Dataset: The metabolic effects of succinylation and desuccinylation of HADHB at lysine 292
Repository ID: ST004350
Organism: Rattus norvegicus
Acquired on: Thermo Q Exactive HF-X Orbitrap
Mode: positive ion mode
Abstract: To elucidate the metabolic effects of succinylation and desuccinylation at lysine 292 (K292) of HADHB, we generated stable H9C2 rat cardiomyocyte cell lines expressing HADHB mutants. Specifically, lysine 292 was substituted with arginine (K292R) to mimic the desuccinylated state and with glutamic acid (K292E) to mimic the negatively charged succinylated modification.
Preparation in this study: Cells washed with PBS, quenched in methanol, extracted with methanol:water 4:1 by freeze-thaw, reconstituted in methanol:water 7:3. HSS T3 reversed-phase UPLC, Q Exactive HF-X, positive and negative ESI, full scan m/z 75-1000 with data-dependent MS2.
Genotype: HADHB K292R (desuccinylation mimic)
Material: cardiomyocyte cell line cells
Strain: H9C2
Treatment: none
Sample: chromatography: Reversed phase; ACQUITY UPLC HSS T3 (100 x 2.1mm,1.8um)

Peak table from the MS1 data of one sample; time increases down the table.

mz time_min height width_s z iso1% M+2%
794.566 8.75 4.8e6 4 - - -
704.525 8.75 4.7e6 7 - - -
798.533 8.75 3.7e6 2 - - -
716.566 8.75 3.7e6 6 - - -
742.530 8.75 3.7e6 3 - - -
836.616 8.75 2.7e6 4 - - -
402.292 8.75 2.5e6 2 - - -
417.263 8.75 2.4e6 2 - - -
127.123 8.75 2.3e6 40 - - -
803.633 8.75 1.9e6 2 - - -
184.073 8.76 9.8e6 7 - - -
429.241 8.76 9.7e6 3 - - -
154.005 8.76 9.2e6 3 - - -
768.547 8.76 8.0e6 6 - - -
144.982 8.76 6.4e6 7 - - -
772.589 8.76 5.8e6 7 - - -
185.022 8.76 5.4e6 3 - - -
114.559 8.76 4.8e6 3 - - -
373.235 8.76 4.5e6 5 - - -
689.561 8.76 4.0e6 6 - - -
206.078 8.76 3.6e6 3 - - -
775.545 8.76 3.6e6 5 - - -
790.540 8.76 3.1e6 4 - - -
329.209 8.76 3.1e6 4 - - -
308.091 8.76 2.4e6 16 - - -
146.981 8.76 2.4e6 10 - - -
496.342 8.76 2.2e6 6 - - -
675.549 8.76 1.9e6 6 - - -
84.508 8.76 1.8e6 4 - - -
84.511 8.76 1.4e6 4 - - -
678.509 8.76 1.4e6 6 - - -
133.033 8.78 1.1e7 3 - - -
238.027 8.78 1.1e7 44 - - -
242.284 8.78 1.0e7 6 - - -
118.047 8.78 1.0e7 6 - - -
157.988 8.78 1.0e7 4 - - -
98.014 8.78 9.9e6 4 - - -
401.765 8.78 9.6e6 4 - - -
207.018 8.78 8.7e6 4 - - -
391.780 8.78 8.7e6 3 - - -
183.010 8.78 8.3e6 4 - - -
121.024 8.78 8.2e6 4 - - -
180.045 8.78 8.0e6 5 - - -
396.332 8.78 8.0e6 14 1 24 -
402.267 8.78 8.0e6 2 - - -
406.747 8.78 7.8e6 4 - - -
776.554 8.78 7.7e6 5 - - -
720.550 8.78 7.2e6 6 1 43 -
394.749 8.78 7.2e6 2 - - -
164.067 8.78 7.0e6 3 - - -
157.975 8.78 6.7e6 3 - - -
140.986 8.78 6.3e6 4 - - -
398.762 8.78 6.0e6 4 - - -
402.735 8.78 5.9e6 3 - - -
205.017 8.78 5.7e6 4 - - -
744.557 8.78 5.4e6 4 - - -
240.028 8.78 5.4e6 4 - - -
270.315 8.78 5.3e6 4 - - -
237.945 8.78 5.3e6 7 - - -
115.965 8.78 5.2e6 5 - - -
385.753 8.78 5.2e6 2 - - -
209.014 8.78 5.0e6 2 - - -
99.532 8.78 5.0e6 4 - - -
399.266 8.78 5.0e6 2 - - -
241.050 8.78 4.9e6 3 - - -
124.544 8.78 4.8e6 4 - - -
137.530 8.78 4.6e6 28 - - -
338.342 8.78 4.0e6 12 - - -
100.511 8.78 4.0e6 3 - - -
777.568 8.78 4.0e6 3 - - -
420.762 8.78 3.9e6 7 - - -
190.050 8.78 3.9e6 15 - - -
717.592 8.78 3.9e6 7 - - -
134.530 8.78 3.7e6 2 - - -
344.262 8.78 3.6e6 7 - - -
738.542 8.78 3.4e6 4 - - -
438.299 8.78 3.1e6 6 - - -
92.504 8.78 3.0e6 4 - - -
464.315 8.78 3.0e6 6 - - -
195.032 8.78 2.9e6 5 - - -
729.585 8.78 2.9e6 6 - - -
371.266 8.78 2.8e6 5 - - -
98.962 8.78 2.8e6 4 - - -
252.019 8.78 2.7e6 13 - - -
727.558 8.78 2.6e6 4 - - -
163.991 8.78 2.5e6 4 - - -
310.162 8.78 2.5e6 5 - - -
719.535 8.78 2.3e6 4 - - -
504.345 8.78 2.3e6 4 - - -
143.981 8.78 2.3e6 3 - - -
445.408 8.78 2.2e6 6 - - -
417.342 8.78 2.1e6 3 - - -
217.979 8.78 2.0e6 10 - - -
284.295 8.78 2.0e6 10 - - -
379.247 8.78 1.9e6 4 - - -
733.621 8.78 1.9e6 6 - - -
767.585 8.78 1.8e6 4 - - -
440.359 8.78 1.8e6 14 - - -
153.993 8.79 1.1e7 7 - - -
198.017 8.79 7.4e6 4 - - -
478.328 8.79 7.2e6 5 - - -
393.738 8.79 6.6e6 4 - - -
336.282 8.79 5.6e6 13 - - -
707.544 8.79 5.0e6 4 1 34 -
358.368 8.79 4.7e6 7 - - -
809.585 8.79 3.6e6 3 - - -
278.971 8.79 3.2e6 9 - - -
343.287 8.79 3.2e6 7 - - -
131.035 8.79 3.0e6 8 - - -
522.357 8.79 3.0e6 5 - - -
380.309 8.79 2.4e6 12 - - -
151.507 8.79 2.4e6 4 - - -
78.174 8.79 2.3e6 7 - - -
195.021 8.79 2.3e6 6 - - -
159.970 8.79 2.2e6 5 - - -
401.729 8.79 1.8e6 5 - - -
151.097 8.79 1.2e6 5 - - -
84.045 8.80 6.6e6 32 - - -
389.728 8.80 4.5e6 4 - - -
731.546 8.80 2.6e6 2 - - -
432.761 8.80 2.5e6 5 - - -
773.590 8.80 2.4e6 5 - - -
256.264 8.80 1.8e6 19 - - -
84.058 8.80 1.6e6 13 - - -
341.268 8.80 1.4e6 6 - - -
204.995 8.81 8.1e6 12 - - -
407.756 8.81 6.3e6 5 - - -
621.191 8.81 6.1e6 11 2 59 -
621.572 8.81 5.3e6 5 - - -
709.937 8.81 5.3e6 7 - - -
115.016 8.81 4.8e6 10 - - -
710.220 8.81 4.6e6 4 - - -
710.078 8.81 4.0e6 7 - - -
93.504 8.81 2.1e6 10 - - -
380.337 8.81 1.9e6 12 - - -
146.166 8.83 5.1e6 13 - - -
116.016 8.83 3.5e6 6 - - -
227.126 8.83 2.9e6 24 - - -
208.991 8.83 2.8e6 9 - - -
193.006 8.83 2.2e6 30 - - -
102.510 8.83 1.9e6 7 - - -
95.061 8.83 1.5e6 16 - - -
94.503 8.83 1.3e6 5 - - -
424.362 8.83 1.2e6 4 - - -
228.196 8.83 9.7e5 4 - - -
369.353 8.84 9.7e6 17 1 31 -
621.316 8.84 7.3e6 5 - - -
348.071 8.84 2.2e6 7 - - -
206.992 8.85 4.5e6 10 - - -
150.506 8.85 3.5e6 16 - - -
112.112 8.85 3.5e6 36 - - -
171.518 8.85 1.7e6 10 - - -
153.040 8.85 1.3e6 9 - - -
142.026 8.85 1.2e6 9 - - -
336.308 8.85 1.2e6 7 - - -
621.448 8.86 4.9e6 9 - - -
115.087 8.86 1.9e6 7 - - -
130.492 8.88 6.9e6 34 - - -
218.985 8.88 2.7e6 44 - - -
150.005 8.88 2.6e6 18 - - -
140.011 8.89 1.0e7 34 - - -
81.070 8.89 1.3e6 8 - - -
147.031 8.90 4.2e6 32 - - -
353.310 8.90 2.2e6 21 - - -
111.537 8.90 9.7e5 7 - - -
215.981 8.91 4.2e6 31 - - -
236.957 8.91 2.9e6 49 - - -
309.283 8.91 1.5e6 7 - - -
194.118 8.91 1.5e6 31 - - -
591.982 8.93 7.0e6 16 - - -
160.010 8.93 1.4e6 23 - - -
238.953 8.93 1.2e6 9 - - -
933.226 8.94 2.5e6 5 - - -
296.926 8.95 6.5e6 22 - - -
307.511 8.95 2.8e6 13 - - -
277.971 8.95 1.0e6 5 - - -
110.013 8.96 6.2e6 22 - - -
549.967 8.96 1.7e6 13 - - -
592.987 8.96 1.4e6 10 - - -
235.959 8.96 1.2e6 3 - - -
119.025 8.97 2.3e6 23 - - -
357.932 8.97 1.5e6 17 - - -
90.009 8.99 8.6e6 28 - - -
881.543 8.99 5.8e6 4 - - -
881.717 8.99 3.0e6 8 - - -
96.045 8.99 1.1e6 6 - - -
364.982 9.00 1.9e6 23 - - -
173.079 9.00 1.4e6 7 - - -
115.087 9.00 1.4e6 7 - - -
112.023 9.00 1.3e6 8 - - -
80.050 9.01 1.1e7 25 - - -
213.983 9.01 1.1e7 27 - - -
88.510 9.01 1.0e7 26 - - -
145.035 9.01 5.6e6 36 - - -
165.983 9.01 5.5e6 35 - - -
102.115 9.01 4.5e6 14 - - -
755.705 9.01 3.2e6 7 - - -
199.975 9.01 2.5e6 13 - - -
194.022 9.01 2.1e6 26 - - -
85.089 9.01 1.8e6 10 - - -
126.022 9.01 1.5e6 12 - - -
138.495 9.02 8.4e6 26 - - -
146.019 9.02 6.4e6 46 - - -
150.056 9.02 3.5e6 22 - - -
208.070 9.02 2.0e6 30 - - -
143.107 9.02 1.2e6 8 - - -
160.984 9.02 1.2e6 33 - - -
202.995 9.02 1.1e6 9 - - -
364.480 9.04 5.8e6 22 - - -
125.530 9.04 3.1e6 32 - - -
440.087 9.04 1.4e6 18 - - -
270.934 9.04 1.3e6 22 - - -
110.029 9.05 7.0e6 28 - - -
149.506 9.05 2.0e6 25 - - -
118.066 9.05 1.7e6 27 - - -
93.602 9.05 1.6e6 14 - - -
408.918 9.05 1.4e6 16 - - -
129.992 9.05 1.4e6 18 - - -
136.940 9.05 1.3e6 13 - - -
370.963 9.06 3.8e6 26 - - -
343.475 9.06 1.2e6 10 - - -
155.994 9.07 1.1e7 33 - - -
754.947 9.07 2.3e6 4 - - -
131.035 9.07 1.3e6 14 - - -
199.015 9.07 9.1e5 7 - - -
332.934 9.09 2.8e6 36 - - -
112.967 9.09 1.7e6 28 - - -
77.999 9.10 3.4e6 34 - - -
202.016 9.10 2.5e6 24 - - -
171.993 9.10 1.6e6 16 - - -
110.322 9.10 1.2e6 11 - - -
239.030 9.10 1.1e6 19 - - -
99.014 9.11 7.7e6 34 - - -
105.520 9.11 5.2e6 32 - - -
206.040 9.11 5.2e6 47 - - -
235.959 9.11 1.8e6 28 - - -
107.518 9.11 1.7e6 21 - - -
137.037 9.11 1.6e6 24 - - -
225.032 9.11 8.7e5 16 - - -
84.081 9.14 8.0e6 25 - - -
232.961 9.14 2.1e6 31 - - -
549.973 9.14 1.6e6 10 - - -
127.034 9.14 1.5e6 25 - - -
138.997 9.14 1.5e6 19 - - -
367.891 9.14 1.4e6 5 - - -
297.928 9.14 1.4e6 23 - - -
233.960 9.14 1.2e6 19 - - -
154.004 9.14 1.1e6 4 - - -
169.977 9.15 1.1e7 38 - - -
153.011 9.15 1.1e7 44 - - -
181.978 9.15 4.4e6 34 - - -
378.958 9.15 1.6e6 22 - - -
419.316 9.15 1.2e6 3 - - -
82.023 9.15 9.1e5 14 - - -
264.253 9.15 8.1e5 10 - - -
114.526 9.16 3.4e6 23 - - -
329.935 9.16 2.8e6 16 - - -
187.017 9.16 2.4e6 13 - - -
122.025 9.16 1.4e6 10 - - -
163.124 9.16 1.1e6 38 - - -
199.039 9.16 1.0e6 31 - - -
166.955 9.16 1.0e6 5 - - -
263.011 9.16 9.6e5 16 - - -
125.036 9.17 1.1e6 10 - - -
110.034 9.19 2.5e6 20 - - -
110.035 9.19 1.5e6 7 - - -
519.136 9.19 1.3e6 8 - - -
373.236 9.19 1.2e6 34 - - -
101.071 9.19 1.0e6 9 - - -
84.081 9.20 8.8e6 4 - - -
126.535 9.20 1.7e6 25 - - -
136.076 9.20 8.2e5 8 - - -
117.025 9.21 1.3e6 13 - - -
215.011 9.22 1.0e7 43 - - -
119.523 9.22 3.6e6 27 - - -
239.012 9.22 1.3e6 23 - - -
156.507 9.22 1.1e6 8 - - -
343.969 9.22 9.5e5 7 - - -
218.060 9.22 8.4e5 4 - - -
620.941 9.24 1.7e6 4 - - -
309.283 9.24 1.1e6 21 - - -
108.015 9.24 1.0e6 10 - - -
97.515 9.25 8.9e6 31 - - -
116.524 9.25 5.0e6 46 - - -
99.010 9.25 1.3e6 12 - - -
121.024 9.25 1.2e6 25 - - -
537.166 9.25 1.1e6 20 - - -
440.359 9.25 1.1e6 15 - - -
284.972 9.25 9.3e5 25 - - -
227.060 9.26 3.1e6 28 - - -
143.040 9.26 2.4e6 35 - - -
281.022 9.26 1.3e6 32 - - -
168.124 9.26 9.8e5 25 - - -
417.261 9.27 1.1e6 28 - - -
110.036 9.27 1.1e6 10 - - -
154.005 9.27 1.0e6 7 - - -
423.331 9.27 8.9e5 25 - - -
80.050 9.30 1.1e7 28 - - -
294.978 9.30 2.7e6 50 - - -
83.063 9.30 1.7e6 10 - - -
252.967 9.30 1.5e6 35 - - -
397.336 9.30 1.2e6 20 - - -
166.023 9.30 1.1e6 13 - - -
185.050 9.31 2.0e6 21 - - -
277.971 9.31 1.2e6 24 - - -
186.044 9.31 8.9e5 16 - - -
165.994 9.32 3.3e6 30 - - -
148.060 9.32 1.0e6 24 - - -
82.066 9.32 8.3e5 7 - - -
150.020 9.34 1.0e6 7 - - -
408.918 9.34 1.0e6 10 - - -
228.196 9.34 9.6e5 7 - - -
84.081 9.35 9.4e6 9 - - -
115.522 9.35 3.4e6 17 - - -
110.029 9.36 3.2e6 12 - - -
447.347 9.36 9.6e5 24 - - -
201.089 9.36 9.6e5 10 - - -
328.011 9.36 9.2e5 6 - - -
132.536 9.36 8.0e5 7 - - -
538.163 9.37 9.9e5 22 - - -
684.198 9.39 1.1e6 13 - - -
149.015 9.39 9.5e5 4 - - -
84.081 9.41 9.7e6 3 - - -
116.107 9.41 8.8e5 16 - - -
519.136 9.45 1.4e6 18 - - -
202.970 9.46 1.1e6 32 - - -
172.170 9.46 8.1e5 18 - - -
149.096 9.47 9.9e5 10 - - -
611.183 9.50 1.6e6 40 - - -
228.196 9.50 8.1e5 25 - - -
205.008 9.50 8.0e5 36 - - -
140.523 9.51 8.2e5 25 - - -
110.029 9.52 1.8e6 10 - - -
307.082 9.52 1.0e6 10 - - -
209.154 9.52 9.3e5 11 - - -
91.028 9.52 8.7e5 32 - - -
97.515 9.56 4.6e6 7 - - -
110.014 9.56 1.2e6 7 - - -
186.118 9.57 8.3e5 7 - - -
84.081 9.58 1.1e7 12 - - -
125.060 9.58 8.9e5 13 - - -
158.081 9.58 8.2e5 5 - - -
401.286 9.62 4.9e6 3 - - -
357.261 9.62 3.9e6 3 - - -
80.050 9.68 9.9e6 7 - - -
82.023 9.72 8.7e5 26 - - -
85.077 9.73 3.3e6 3 - - -
80.050 9.87 9.8e6 13 - - -
79.019 9.87 9.2e5 5 - - -
